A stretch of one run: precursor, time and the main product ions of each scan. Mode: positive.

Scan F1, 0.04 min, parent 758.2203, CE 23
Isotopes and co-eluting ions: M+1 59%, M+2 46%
> 50 %: 503.107; 429.087; 299.062; 281.051
20–50 %: 415.036; 359.028; 355.070; 239.095; 221.084
5–20 %: 715.105; 498.198; 443.679; 415.006; 341.017; 295.103; 228.970; 228.957; 225.043; 167.055; 149.045

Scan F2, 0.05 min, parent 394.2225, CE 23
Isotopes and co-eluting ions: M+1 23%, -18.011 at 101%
> 50 %: 365.882; 192.930; 187.849; 93.919; 79.084; 66.981

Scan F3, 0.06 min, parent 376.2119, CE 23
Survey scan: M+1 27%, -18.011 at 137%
> 50 %: 360.134; 357.666; 98.003; 73.092; 59.012

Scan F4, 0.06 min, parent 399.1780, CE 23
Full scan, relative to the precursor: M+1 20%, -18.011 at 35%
> 50 %: 399.177
≤ 5 %: 228.970; 182.082; 109.038

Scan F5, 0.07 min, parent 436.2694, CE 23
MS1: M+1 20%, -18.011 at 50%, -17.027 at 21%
> 50 %: 410.996; 396.951; 281.712; 276.046; 228.967; 151.090; 105.906; 81.096

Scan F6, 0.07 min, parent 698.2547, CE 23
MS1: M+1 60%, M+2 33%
> 50 %: 565.516; 460.771; 284.098; 225.043; 202.089; 182.963

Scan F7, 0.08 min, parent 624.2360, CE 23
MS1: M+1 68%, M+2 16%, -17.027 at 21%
> 50 %: 365.961; 211.041; 171.085; 147.990

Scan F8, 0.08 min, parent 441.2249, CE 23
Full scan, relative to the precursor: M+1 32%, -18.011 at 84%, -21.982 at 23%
> 50 %: 441.224
≤ 5 %: 322.146; 246.085; 206.216; 189.108

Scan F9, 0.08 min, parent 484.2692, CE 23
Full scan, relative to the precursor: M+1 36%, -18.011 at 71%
> 50 %: 484.274
20–50 %: 397.251; 396.170; 314.801; 182.927; 118.073; 69.083; 59.918
5–20 %: 466.192

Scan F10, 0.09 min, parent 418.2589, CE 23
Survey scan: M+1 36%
> 50 %: 228.967
20–50 %: 293.836; 98.052; 65.946

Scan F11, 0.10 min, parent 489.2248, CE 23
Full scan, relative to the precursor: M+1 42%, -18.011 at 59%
> 50 %: 489.225
5–20 %: 228.962; 152.969; 110.937; 56.031
≤ 5 %: 158.999; 76.895; 68.941; 62.966

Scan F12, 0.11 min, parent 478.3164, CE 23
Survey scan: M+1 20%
> 50 %: 459.288; 228.962; 172.037; 100.862

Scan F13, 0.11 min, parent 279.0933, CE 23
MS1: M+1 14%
> 50 %: 279.093
5–20 %: 208.911; 112.899; 92.950

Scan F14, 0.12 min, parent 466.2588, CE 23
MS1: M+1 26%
> 50 %: 383.746; 228.972; 159.142; 88.978

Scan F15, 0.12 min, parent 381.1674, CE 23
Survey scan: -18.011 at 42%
> 50 %: 381.167
5–20 %: 222.131; 155.043
≤ 5 %: 333.805

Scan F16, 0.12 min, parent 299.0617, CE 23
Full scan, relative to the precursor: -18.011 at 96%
> 50 %: 228.964; 225.127; 202.066
20–50 %: 299.061; 257.875; 97.902; 88.875

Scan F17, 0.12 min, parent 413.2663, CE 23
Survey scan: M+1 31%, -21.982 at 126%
> 50 %: 413.267
5–20 %: 382.009; 333.900; 307.163; 166.203; 126.914; 60.020; 50.895

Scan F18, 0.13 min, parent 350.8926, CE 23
> 50 %: 228.960; 198.170; 177.787; 92.997; 75.968; 73.042; 62.904

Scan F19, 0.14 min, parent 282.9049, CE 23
> 50 %: 276.285; 228.970; 66.072

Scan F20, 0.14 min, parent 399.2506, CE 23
> 50 %: 298.047; 228.966; 210.188; 143.825; 87.092

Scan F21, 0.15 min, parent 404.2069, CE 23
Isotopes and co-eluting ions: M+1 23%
> 50 %: 228.969; 202.089; 125.130
20–50 %: 115.911; 75.985

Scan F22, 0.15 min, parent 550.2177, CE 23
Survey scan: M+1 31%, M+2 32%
> 50 %: 404.739; 371.435; 303.903; 246.719; 180.992; 67.967; 61.959

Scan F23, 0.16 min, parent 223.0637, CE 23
> 50 %: 223.063
5–20 %: 164.630; 140.778; 130.422; 123.671; 112.259; 94.409; 87.224; 83.584; 78.488; 57.476; 57.339; 51.009

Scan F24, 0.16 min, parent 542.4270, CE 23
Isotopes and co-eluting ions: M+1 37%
> 50 %: 365.005; 328.108; 325.332; 315.847; 238.752; 228.969; 203.200; 123.971

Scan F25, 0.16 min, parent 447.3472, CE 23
> 50 %: 308.008; 260.200; 228.959; 126.034; 79.028; 55.912

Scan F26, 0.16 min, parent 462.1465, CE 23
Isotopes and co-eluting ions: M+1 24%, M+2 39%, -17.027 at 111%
> 50 %: 228.972; 228.959; 202.066; 197.049; 158.074; 141.178; 128.031; 106.858; 63.893

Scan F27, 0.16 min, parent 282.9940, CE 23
> 50 %: 228.963; 151.114; 149.194; 121.881; 114.941; 86.043; 70.985

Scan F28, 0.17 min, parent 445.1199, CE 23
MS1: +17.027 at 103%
> 50 %: 258.726; 134.902; 91.069; 87.922; 84.118

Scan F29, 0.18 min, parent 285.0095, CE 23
> 50 %: 272.159; 228.965; 228.248; 185.127; 143.076; 109.900; 60.942; 55.015

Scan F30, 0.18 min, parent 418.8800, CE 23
> 50 %: 202.089
20–50 %: 241.226; 215.813; 75.889

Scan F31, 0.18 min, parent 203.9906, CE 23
> 50 %: 203.990
20–50 %: 202.066
5–20 %: 158.189; 137.825

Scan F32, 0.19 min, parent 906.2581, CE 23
> 50 %: 429.090; 355.071; 345.284; 228.965; 209.841; 137.849
20–50 %: 489.662; 158.126

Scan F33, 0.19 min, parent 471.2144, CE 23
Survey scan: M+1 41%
> 50 %: 471.214
20–50 %: 228.968
5–20 %: 434.706; 311.806; 236.070; 145.156; 64.978

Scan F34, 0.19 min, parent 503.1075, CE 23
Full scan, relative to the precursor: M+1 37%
> 50 %: 415.035; 299.062; 228.971; 228.957
20–50 %: 418.713; 320.064; 281.050; 257.257; 163.062

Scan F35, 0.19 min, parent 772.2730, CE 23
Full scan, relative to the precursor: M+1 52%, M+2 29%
> 50 %: 228.970
20–50 %: 228.955
5–20 %: 708.628; 236.275

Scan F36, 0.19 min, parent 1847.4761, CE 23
> 50 %: 1605.787; 1500.057; 1313.798; 905.696; 873.790; 566.768; 526.499; 520.658; 443.370; 328.202; 289.562; 261.227; 228.961; 212.447; 193.088; 187.605

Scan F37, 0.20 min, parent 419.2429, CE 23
> 50 %: 279.291; 228.969; 143.158; 56.056

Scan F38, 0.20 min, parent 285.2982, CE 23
> 50 %: 285.298
5–20 %: 228.962; 119.143; 91.891; 57.011

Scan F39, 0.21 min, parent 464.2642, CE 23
> 50 %: 228.974; 228.958
20–50 %: 306.676; 280.885; 184.885; 119.107; 56.043

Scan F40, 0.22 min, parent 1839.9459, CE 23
> 50 %: 1228.122; 946.462; 886.977; 822.835; 617.039; 474.447; 249.928; 196.539

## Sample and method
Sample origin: Homo sapiens
Instrument: Thermo Orbitrap Exploris 240
Time: 72 hours post infection
Material: cultured fibroblast cells
Strain: HFF-hTERT fibroblasts
Treatment: HCMV infection (TB40/E-GFP)
This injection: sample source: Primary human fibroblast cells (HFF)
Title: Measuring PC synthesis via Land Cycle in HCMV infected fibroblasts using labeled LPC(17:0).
